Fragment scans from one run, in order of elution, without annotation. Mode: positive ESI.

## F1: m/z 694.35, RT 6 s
         m/z            I
      694.23          100
      623.31            6
      622.19            4
      596.07           51
      595.04           79
      578.06           11
      576.92           29
      481.95           19
      381.10            2

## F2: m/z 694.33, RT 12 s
         m/z            I
      694.22          100
      595.98           55
      594.98           97
      578.05           12
      577.05           31
      523.95            3
      483.03            8
      482.03           21
      424.17            2

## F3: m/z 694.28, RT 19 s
         m/z            I
      694.14           67
      666.23            2
      623.36            2
      622.05            4
      595.98           31
      595.05          100
      594.36            3
      578.15            4
      577.14           41
      552.15            2
      483.04            6
      482.00           19
      480.18            8

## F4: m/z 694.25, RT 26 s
         m/z            I
      694.23          100
      622.14            8
      596.09           15
      595.04           96
      578.06            7
      577.08           30
      548.99            2
      482.86            5
      482.06           25
      481.20            3
      480.00            4

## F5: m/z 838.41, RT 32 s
         m/z            I
      836.79           11
      770.41           68
      702.50           74
      674.10            5
      634.36           46
      633.23            5
      604.48            8
      566.62          100
      565.92            7
      498.41            6
      486.62            5
      430.43           25
      391.10           14
      362.41           15

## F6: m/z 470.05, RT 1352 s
         m/z            I
      451.83           10
      379.87          100
      301.93           15
      265.79           84
      237.74           14

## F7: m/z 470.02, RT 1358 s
         m/z            I
      451.81            8
      397.97            2
      379.86          100
      301.87           19
      265.83           93
      237.75           13

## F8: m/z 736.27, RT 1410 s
         m/z            I
      736.31            5
      718.02            8
      694.28           66
      677.22           62
      676.31           11
      635.28           78
      582.15           71
      564.18          100
      523.11           11
      484.93           10
      370.76            4
      365.91           21
      251.83           59
      223.69            5

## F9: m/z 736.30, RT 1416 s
         m/z            I
      736.44            5
      718.04            4
      694.24           44
      677.24           48
      676.38           29
      635.26           44
      582.24           52
      564.19          100
      523.14            6
      498.14            4
      485.15            4
      365.89           14
      251.83           40
      223.70            6

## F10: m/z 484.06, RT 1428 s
         m/z            I
      465.73            4
      437.88            8
      393.91            4
      384.03            2
      365.87          100
      315.91           13
      265.77           61
      251.92            3
      237.73            8

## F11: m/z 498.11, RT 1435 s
         m/z            I
      451.92            5
      365.90          100
      343.96           11
      251.83           52
      223.74            7

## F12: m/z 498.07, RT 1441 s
         m/z            I
      479.83            3
      451.97            6
      384.03            2
      365.87          100
      343.99           11
      251.82           50
      223.81            7

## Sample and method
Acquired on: LCQ Classic
Preparation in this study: Cyanobacterial extracts fractionated into nine fractions by polarity; LC-MS/MS on an LCQ Classic.
Run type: standard
Material: tumonoic acid I
Title: Molecular networking as a dereplication strategy-Figure 3
MassIVE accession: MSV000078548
